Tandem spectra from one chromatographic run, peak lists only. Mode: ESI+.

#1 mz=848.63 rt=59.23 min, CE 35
290.49(3%), 291.18(4%),
348.64(2%), 349.28(3%),
406.87(6%), 464.92(6%),
523.18(4%), 581.18(2%),
617.86(2%), 638.71(2%),
661.61(4%), 772.99(2%),
831.23(100%)

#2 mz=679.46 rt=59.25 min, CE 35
273.19(25%), 329.38(21%),
331.39(68%), 371.41(23%),
387.44(27%), 389.24(58%),
429.39(49%), 445.28(46%),
487.41(65%), 503.37(52%),
504.44(19%), 545.54(100%),
546.52(49%), 561.69(36%),
563.45(33%), 564.63(27%),
603.58(81%), 604.64(48%),
621.54(99%), 622.50(38%),
632.76(21%), 661.64(20%)

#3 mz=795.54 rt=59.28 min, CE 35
389.42(50%), 445.75(19%),
447.42(65%), 487.51(32%),
503.46(34%), 505.42(32%),
545.49(55%), 546.56(21%),
561.38(25%), 563.69(25%),
603.53(100%), 619.35(31%),
621.82(28%), 661.20(27%),
661.82(43%), 662.66(37%),
679.67(33%), 719.70(92%),
720.74(21%), 737.46(54%),
738.83(24%), 795.25(53%)

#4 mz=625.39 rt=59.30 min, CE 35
212.79(27%), 215.16(25%),
243.36(20%), 271.47(30%),
273.27(29%), 286.97(38%),
288.15(19%), 303.43(24%),
318.21(29%), 331.37(20%),
347.17(50%), 370.04(21%),
375.31(53%), 391.53(29%),
419.33(40%), 449.65(33%),
450.29(35%), 513.44(91%),
524.24(38%), 553.29(100%),
554.51(38%), 608.79(27%)

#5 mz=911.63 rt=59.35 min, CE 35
447.36(20%), 503.43(13%),
505.44(23%), 545.47(22%),
561.45(17%), 603.51(24%),
619.60(19%), 621.68(12%),
661.03(12%), 661.72(31%),
677.63(16%), 679.54(20%),
719.66(38%), 720.65(22%),
735.48(15%), 777.65(53%),
778.73(15%), 835.70(47%),
836.84(27%), 853.65(46%),
854.75(20%), 911.84(100%)

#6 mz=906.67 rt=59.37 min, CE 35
291.11(7%), 329.60(4%),
349.08(3%), 367.68(7%),
391.32(3%), 448.80(3%),
464.14(6%), 464.75(9%),
523.09(18%), 552.96(3%),
565.64(2%), 580.94(4%),
597.50(6%), 641.77(3%),
655.51(3%), 779.59(5%),
819.64(19%), 820.63(3%),
828.36(3%), 846.99(6%),
889.17(100%), 890.01(6%)

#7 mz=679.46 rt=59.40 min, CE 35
273.17(19%), 331.24(57%),
371.27(17%), 387.41(22%),
389.22(47%), 429.45(35%),
445.37(44%), 447.50(15%),
487.47(69%), 488.42(19%),
503.46(50%), 505.53(24%),
545.29(89%), 546.42(26%),
561.63(30%), 563.55(18%),
603.64(60%), 604.61(29%),
621.63(100%), 622.59(35%),
661.58(42%), 662.54(22%)

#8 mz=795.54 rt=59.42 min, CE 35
389.29(30%), 429.51(13%),
487.42(18%), 503.45(22%),
505.40(22%), 545.53(39%),
603.47(39%), 604.79(12%),
621.91(16%), 622.70(11%),
661.56(49%), 662.84(15%),
677.69(19%), 719.57(45%),
720.70(24%), 737.65(74%),
738.71(44%), 747.91(21%),
748.65(100%), 749.67(31%),
777.51(11%), 795.72(43%)

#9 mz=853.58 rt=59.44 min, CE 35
387.34(26%), 429.34(20%),
447.47(34%), 487.79(34%),
503.48(28%), 545.34(28%),
546.71(27%), 561.72(39%),
603.44(32%), 604.57(18%),
619.52(26%), 621.26(21%),
661.74(91%), 677.62(26%),
680.60(31%), 719.65(100%),
735.62(29%), 777.74(57%),
795.69(28%), 796.65(35%),
835.41(17%), 853.69(78%)

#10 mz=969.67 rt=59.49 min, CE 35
389.29(18%), 447.31(9%),
503.44(11%), 505.63(16%),
545.42(11%), 563.60(20%),
621.40(8%), 661.79(22%),
677.44(9%), 719.77(25%),
735.71(12%), 737.72(12%),
777.71(27%), 778.70(18%),
793.82(10%), 795.76(8%),
835.66(64%), 836.78(14%),
893.78(38%), 894.75(16%),
911.99(9%), 969.94(100%)

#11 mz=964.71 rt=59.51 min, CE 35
287.78(3%), 288.82(6%),
291.32(3%), 348.36(5%),
387.28(8%), 407.00(14%),
463.62(3%), 465.30(4%),
507.55(3%), 522.98(5%),
581.08(16%), 581.72(6%),
598.99(10%), 638.63(8%),
697.36(15%), 715.76(6%),
928.17(4%), 929.15(8%),
947.20(100%), 947.86(11%)

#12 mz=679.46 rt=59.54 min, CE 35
272.78(20%), 331.34(77%),
371.24(20%), 389.44(45%),
429.46(42%), 445.37(26%),
446.38(17%), 447.47(34%),
487.47(51%), 488.40(28%),
503.67(32%), 505.35(33%),
545.49(100%), 546.69(27%),
563.52(35%), 603.47(98%),
604.61(50%), 621.63(48%),
622.74(26%), 660.86(21%),
661.51(58%), 662.57(30%)

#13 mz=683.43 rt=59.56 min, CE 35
230.24(4%), 243.42(4%),
257.08(7%), 271.39(10%),
287.22(9%), 288.38(5%),
331.26(12%), 359.39(8%),
375.19(11%), 391.35(6%),
419.30(30%), 435.19(34%),
437.62(9%), 463.39(9%),
513.36(12%), 557.47(43%),
565.75(4%), 597.46(100%),
598.44(20%), 599.05(7%),
599.66(5%), 611.62(6%)

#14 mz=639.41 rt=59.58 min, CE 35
229.68(5%), 243.46(17%),
244.09(3%), 245.24(5%),
255.80(3%), 271.29(2%),
273.39(4%), 287.36(4%),
311.48(3%), 375.09(16%),
389.20(5%), 391.22(18%),
419.47(22%), 513.55(22%),
514.64(2%), 551.15(4%),
553.49(100%), 554.57(16%),
581.60(3%), 585.09(3%),
594.48(5%), 622.33(2%)

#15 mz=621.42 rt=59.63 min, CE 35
329.38(18%), 331.39(26%),
371.24(37%), 387.48(18%),
389.42(28%), 429.38(58%),
430.45(8%), 445.54(33%),
446.44(8%), 447.39(18%),
487.41(76%), 488.38(8%),
503.47(31%), 505.24(25%),
527.04(9%), 545.48(67%),
546.52(25%), 547.64(6%),
563.45(100%), 564.52(22%),
603.56(22%), 604.69(8%)

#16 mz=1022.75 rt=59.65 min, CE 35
347.00(5%), 425.48(4%),
523.08(5%), 621.58(4%),
639.26(3%), 697.23(7%),
738.68(5%), 755.94(22%),
765.40(4%), 871.05(9%),
929.20(7%), 961.90(9%),
986.80(13%), 1003.41(3%),
1004.18(13%), 1005.40(100%),
1006.95(8%)

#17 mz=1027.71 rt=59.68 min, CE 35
505.56(21%), 545.59(10%),
561.83(11%), 603.38(10%),
677.67(10%), 679.86(9%),
719.76(17%), 720.81(11%),
735.45(11%), 777.73(12%),
778.82(11%), 794.62(11%),
835.58(25%), 836.57(10%),
851.82(9%), 893.74(21%),
894.79(18%), 951.69(29%),
952.81(16%), 970.07(12%),
1010.76(10%), 1027.80(100%)

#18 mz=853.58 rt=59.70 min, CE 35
331.60(42%), 371.19(20%),
389.43(22%), 447.75(38%),
505.63(24%), 561.60(35%),
603.53(36%), 619.54(42%),
620.35(23%), 661.69(38%),
662.75(41%), 679.97(27%),
719.76(75%), 720.60(45%),
737.63(22%), 777.86(66%),
795.80(37%), 798.81(19%),
806.64(100%), 807.66(18%),
836.03(22%), 853.31(90%)

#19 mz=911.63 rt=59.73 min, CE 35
313.29(5%), 487.57(5%),
603.67(7%), 661.58(8%),
719.83(9%), 735.54(4%),
736.80(4%), 749.87(4%),
777.79(17%), 778.69(5%),
806.68(10%), 807.83(6%),
818.47(5%), 823.74(8%),
836.08(18%), 853.81(6%),
854.91(15%), 864.01(24%),
864.78(100%), 865.77(33%),
893.69(5%), 911.85(15%)

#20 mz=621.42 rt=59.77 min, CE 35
271.18(10%), 273.10(31%),
329.41(14%), 331.36(34%),
371.21(29%), 372.30(9%),
387.40(31%), 389.38(40%),
429.36(71%), 430.30(13%),
445.54(19%), 446.23(14%),
447.27(24%), 487.40(80%),
503.17(37%), 505.50(25%),
545.48(82%), 546.63(29%),
561.32(10%), 563.50(100%),
564.47(30%), 603.63(17%)

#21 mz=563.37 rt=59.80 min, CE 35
254.83(32%), 264.21(53%),
273.23(38%), 293.38(20%),
313.23(29%), 314.20(24%),
331.37(16%), 340.98(19%),
371.01(31%), 372.45(21%),
389.46(50%), 429.32(48%),
430.38(14%), 445.51(16%),
447.40(19%), 465.49(20%),
475.22(30%), 476.17(13%),
487.35(38%), 488.55(60%),
505.71(100%), 527.25(15%)

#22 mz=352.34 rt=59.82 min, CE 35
127.08(7%), 311.33(100%),
328.38(9%), 329.23(44%)

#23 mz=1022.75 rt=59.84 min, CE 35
581.07(24%), 639.40(40%),
792.49(28%), 886.96(9%),
993.36(51%), 1005.52(100%)

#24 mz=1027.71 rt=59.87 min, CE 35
358.08(11%), 447.59(27%),
603.89(9%), 677.23(22%),
720.41(8%), 735.54(20%),
774.69(8%), 777.55(16%),
778.87(20%), 795.79(29%),
893.95(52%), 951.93(100%),
969.91(19%), 1027.71(54%)

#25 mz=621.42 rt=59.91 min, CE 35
271.30(20%), 273.14(49%),
313.28(41%), 329.39(14%),
331.32(66%), 371.41(49%),
387.16(21%), 389.12(92%),
390.30(28%), 429.30(100%),
445.16(15%), 447.24(25%),
487.44(83%), 488.43(26%),
505.54(70%), 545.37(85%),
546.33(42%), 563.50(71%),
564.51(34%), 603.53(77%),
604.51(12%), 621.53(19%)

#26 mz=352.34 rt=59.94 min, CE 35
127.19(5%), 311.29(100%),
328.23(9%), 329.07(51%)

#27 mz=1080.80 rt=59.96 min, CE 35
425.33(34%), 680.89(21%),
737.82(28%), 746.49(21%),
783.16(67%), 854.62(62%),
884.02(12%), 962.39(32%),
974.38(14%), 1005.48(100%),
1008.20(25%), 1040.13(45%)

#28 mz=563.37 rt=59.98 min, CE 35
255.06(17%), 313.34(62%),
329.48(19%), 331.33(30%),
340.84(41%), 371.47(22%),
372.21(38%), 387.24(18%),
389.39(40%), 393.35(19%),
402.63(19%), 428.97(31%),
429.64(60%), 445.34(56%),
453.95(18%), 474.88(57%),
475.92(17%), 487.49(100%),
488.63(17%), 505.64(58%),
544.32(23%), 545.71(78%)

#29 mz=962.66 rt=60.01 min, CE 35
535.54(17%), 613.37(23%),
619.45(28%), 631.81(100%),
639.45(30%), 697.57(59%),
803.15(26%), 821.50(16%),
846.45(39%), 890.04(33%),
944.60(61%), 945.24(25%)

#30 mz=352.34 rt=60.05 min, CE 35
127.15(3%), 311.21(100%),
328.25(11%), 329.16(40%),
334.36(3%)

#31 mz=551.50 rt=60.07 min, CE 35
210.99(13%), 239.22(44%),
263.11(13%), 273.37(11%),
277.12(12%), 285.34(15%),
313.46(18%), 415.28(75%),
425.05(11%), 439.25(14%),
462.20(12%), 463.12(19%),
475.07(16%), 495.35(96%),
505.42(20%), 507.01(16%),
510.94(21%), 514.43(11%),
521.23(14%), 531.07(23%),
533.24(100%), 535.11(11%)

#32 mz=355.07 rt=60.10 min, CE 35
267.08(100%), 269.00(3%),
284.86(18%), 312.51(5%),
313.25(10%), 331.07(4%),
337.28(4%), 339.12(5%)

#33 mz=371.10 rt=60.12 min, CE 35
283.14(3%), 352.71(2%),
355.07(100%)

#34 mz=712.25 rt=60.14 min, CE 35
356.31(2%), 370.35(3%),
371.73(3%), 446.42(4%),
526.34(35%), 527.29(7%),
541.61(13%), 542.38(100%),
543.40(24%), 693.37(2%)

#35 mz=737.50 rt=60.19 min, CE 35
273.32(23%), 331.44(32%),
371.30(21%), 389.59(53%),
429.40(28%), 447.54(32%),
487.52(57%), 503.64(23%),
505.54(43%), 545.69(72%),
561.40(35%), 563.35(24%),
603.58(58%), 619.60(29%),
621.55(37%), 661.62(83%),
662.56(43%), 679.67(100%),
680.64(42%), 719.13(89%),
719.81(54%), 737.78(43%)

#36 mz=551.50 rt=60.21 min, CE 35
184.97(7%), 211.00(16%),
238.66(12%), 239.46(14%),
298.63(6%), 335.44(13%),
357.34(7%), 415.14(21%),
439.67(11%), 443.53(6%),
456.47(6%), 463.07(13%),
466.33(6%), 479.50(5%),
495.31(100%), 505.35(11%),
506.01(8%), 515.51(8%),
531.31(10%), 532.86(41%),
533.80(39%), 534.87(9%)

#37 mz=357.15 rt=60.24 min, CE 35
147.11(3%), 199.09(3%),
203.11(4%), 206.03(2%),
262.81(2%), 267.01(30%),
268.23(39%), 269.09(100%),
271.06(5%), 284.79(4%),
285.92(5%), 286.89(17%),
300.34(3%), 301.31(3%),
313.11(4%), 314.31(2%),
321.36(4%), 328.26(6%),
329.02(2%), 338.26(8%),
339.23(44%), 340.98(20%)

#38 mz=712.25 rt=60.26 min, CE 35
356.32(3%), 370.55(5%),
446.37(4%), 526.35(28%),
527.41(5%), 540.16(3%),
541.77(16%), 542.44(100%),
543.49(18%), 683.06(2%),
693.33(4%), 694.35(4%)

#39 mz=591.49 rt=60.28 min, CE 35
236.95(4%), 301.34(5%),
317.26(5%), 333.29(5%),
421.11(3%), 427.42(4%),
433.38(3%), 441.52(6%),
455.64(3%), 487.45(14%),
497.66(7%), 498.90(5%),
521.01(4%), 522.80(5%),
545.53(100%), 546.50(22%),
547.77(7%), 561.23(3%),
570.92(3%), 573.19(23%),
574.07(13%), 574.81(3%)

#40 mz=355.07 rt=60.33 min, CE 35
267.00(100%), 268.98(3%),
285.02(18%), 337.37(3%),
339.19(5%)

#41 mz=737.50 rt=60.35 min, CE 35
371.13(24%), 389.30(26%),
429.38(31%), 445.20(53%),
487.64(43%), 503.49(30%),
505.52(32%), 545.64(86%),
561.47(41%), 563.56(47%),
603.56(41%), 619.49(32%),
661.76(100%), 662.71(31%),
679.73(67%), 680.58(46%),
683.38(27%), 693.80(29%),
704.57(25%), 719.06(69%),
719.77(65%), 737.69(41%)

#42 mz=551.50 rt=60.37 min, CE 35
221.19(15%), 238.76(25%),
298.53(16%), 313.03(15%),
351.01(18%), 424.39(18%),
425.32(18%), 431.47(18%),
461.94(14%), 463.25(32%),
483.18(14%), 485.42(14%),
495.41(78%), 505.82(30%),
506.82(49%), 507.94(19%),
509.86(23%), 511.03(44%),
524.16(18%), 532.60(36%),
533.42(100%), 535.02(14%)

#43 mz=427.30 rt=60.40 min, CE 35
161.01(7%), 228.19(8%),
299.31(13%), 310.00(6%),
313.35(19%), 327.18(8%),
333.05(23%), 358.95(18%),
363.12(8%), 367.58(15%),
368.24(14%), 371.18(6%),
379.34(6%), 381.41(15%),
383.39(12%), 385.42(7%),
386.15(9%), 391.91(8%),
404.73(8%), 408.43(33%),
409.21(100%), 427.33(6%)

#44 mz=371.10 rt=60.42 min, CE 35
355.05(100%)

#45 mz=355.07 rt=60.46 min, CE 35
267.01(100%), 269.08(2%),
284.95(16%), 295.25(2%),
339.17(5%)

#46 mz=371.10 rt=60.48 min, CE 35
352.96(6%), 355.16(100%)

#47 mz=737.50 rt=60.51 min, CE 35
329.55(20%), 425.37(22%),
447.70(23%), 503.48(22%),
545.57(35%), 546.71(23%),
561.26(20%), 603.58(24%),
655.42(22%), 656.76(29%),
661.59(49%), 663.89(27%),
668.96(22%), 678.13(61%),
690.90(23%), 691.66(42%),
697.31(26%), 715.17(22%),
716.64(22%), 719.06(100%),
719.87(26%), 720.89(28%)

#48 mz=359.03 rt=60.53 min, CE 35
149.23(3%), 214.97(3%),
228.98(13%), 267.62(2%),
268.22(6%), 269.17(17%),
270.15(16%), 271.07(8%),
273.31(5%), 287.00(3%),
301.94(3%), 310.03(3%),
313.03(14%), 317.03(2%),
327.02(8%), 330.13(7%),
331.23(8%), 340.99(100%),
342.27(6%), 349.37(5%),
357.08(3%), 358.92(4%)

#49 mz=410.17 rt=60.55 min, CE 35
351.16(100%), 368.39(11%),
369.09(21%), 381.25(3%),
385.75(2%), 386.62(4%),
391.57(6%), 392.33(3%)

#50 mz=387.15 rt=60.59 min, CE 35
244.14(17%), 267.27(23%),
305.22(13%), 323.19(16%),
327.29(17%), 328.15(15%),
330.21(29%), 331.06(28%),
340.60(39%), 341.30(75%),
342.82(27%), 345.17(18%),
350.28(16%), 351.37(35%),
357.34(17%), 358.77(25%),
366.22(19%), 368.08(35%),
369.09(100%), 370.57(14%),
377.93(20%), 387.13(36%)

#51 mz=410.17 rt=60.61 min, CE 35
351.29(100%), 365.52(3%),
368.26(8%), 369.09(23%),
391.39(3%), 392.32(4%)

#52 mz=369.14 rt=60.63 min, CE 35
147.08(8%), 191.40(15%),
281.18(100%), 295.27(19%),
297.31(8%), 298.54(8%),
305.42(9%), 310.13(12%),
313.27(9%), 322.48(9%),
323.30(15%), 324.37(9%),
327.30(16%), 328.15(45%),
329.42(8%), 333.99(7%),
340.04(8%), 341.06(17%),
345.80(11%), 350.53(42%),
351.36(82%), 353.03(13%)

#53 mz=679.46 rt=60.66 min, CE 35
313.42(14%), 370.90(19%),
447.41(15%), 448.47(29%),
545.36(30%), 550.47(14%),
561.50(28%), 609.09(13%),
611.10(31%), 611.80(14%),
616.73(14%), 620.11(17%),
621.00(21%), 621.80(35%),
633.18(16%), 637.80(28%),
643.15(28%), 649.43(13%),
661.19(100%), 665.39(26%),
667.34(16%), 669.93(16%)

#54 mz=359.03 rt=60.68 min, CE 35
230.45(4%), 237.06(5%),
245.22(6%), 249.00(4%),
268.05(10%), 268.96(21%),
270.09(34%), 271.05(11%),
289.13(12%), 299.02(4%),
313.26(17%), 314.98(7%),
317.18(4%), 318.02(4%),
323.10(6%), 327.07(10%),
329.58(4%), 339.19(5%),
340.57(30%), 341.20(100%),
342.23(4%), 344.91(3%)

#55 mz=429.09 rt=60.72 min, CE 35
318.86(3%), 341.03(100%),
357.53(3%), 358.64(14%),
369.32(3%), 382.07(2%),
410.09(2%)

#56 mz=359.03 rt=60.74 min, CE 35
187.29(3%), 229.22(4%),
262.76(5%), 267.81(13%),
269.07(17%), 270.04(25%),
271.02(10%), 286.72(3%),
298.51(4%), 299.26(3%),
315.04(3%), 317.21(5%),
318.18(8%), 318.88(3%),
327.08(11%), 330.02(6%),
331.22(3%), 338.91(6%),
340.44(15%), 341.08(100%),
341.98(9%), 358.77(14%)

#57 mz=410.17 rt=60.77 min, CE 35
323.93(2%), 351.12(100%),
367.23(3%), 368.33(17%),
368.97(23%), 373.26(3%),
382.96(4%), 386.54(6%),
391.29(7%), 392.15(9%),
400.37(3%)

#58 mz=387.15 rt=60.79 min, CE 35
254.35(12%), 267.41(16%),
295.43(20%), 303.25(19%),
312.24(21%), 313.39(35%),
315.14(18%), 320.45(25%),
327.40(14%), 328.14(17%),
338.35(15%), 341.10(29%),
342.23(35%), 343.59(14%),
346.09(26%), 358.17(20%),
359.19(24%), 367.88(39%),
368.52(40%), 369.23(100%),
378.43(30%), 387.03(65%)

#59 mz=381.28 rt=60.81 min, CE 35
187.18(6%), 213.06(6%),
244.66(6%), 253.20(16%),
275.48(6%), 300.89(8%),
307.10(8%), 321.99(21%),
325.17(9%), 335.04(31%),
337.14(11%), 338.93(9%),
340.06(15%), 351.11(10%),
352.90(11%), 358.09(9%),
359.74(19%), 361.24(22%),
363.15(100%), 364.00(13%),
366.25(9%), 381.31(13%)

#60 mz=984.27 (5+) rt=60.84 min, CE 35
910.96(14%), 911.73(9%),
927.84(17%), 932.19(59%),
932.79(38%), 967.74(19%),
1013.74(20%), 1080.35(52%),
1081.12(6%), 1113.41(20%),
1155.83(6%), 1175.70(8%),
1176.69(12%), 1177.65(5%),
1193.51(16%), 1194.56(9%),
1195.70(5%), 1210.18(7%),
1236.80(9%), 1237.76(6%),
1242.30(24%), 1243.02(100%)

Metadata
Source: Homo sapiens
Instrument: Thermo LTQ XL
Study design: In-gel proteomic characterization of pooled exercise-induced sweat to deepen coverage of the sweat protein content. Pooled sweat was separated on two SDS-PAGE gels with different loading (peptide-based vs protein-based), and gel slices were analysed.
Sample: method: gel loaded with 2ug_Protein; fraction: gel slice G; treatment: exercise on treadmill; material: sweat
Dataset: The in-gel proteomic characterization of exercise-induced sweat - (part III)
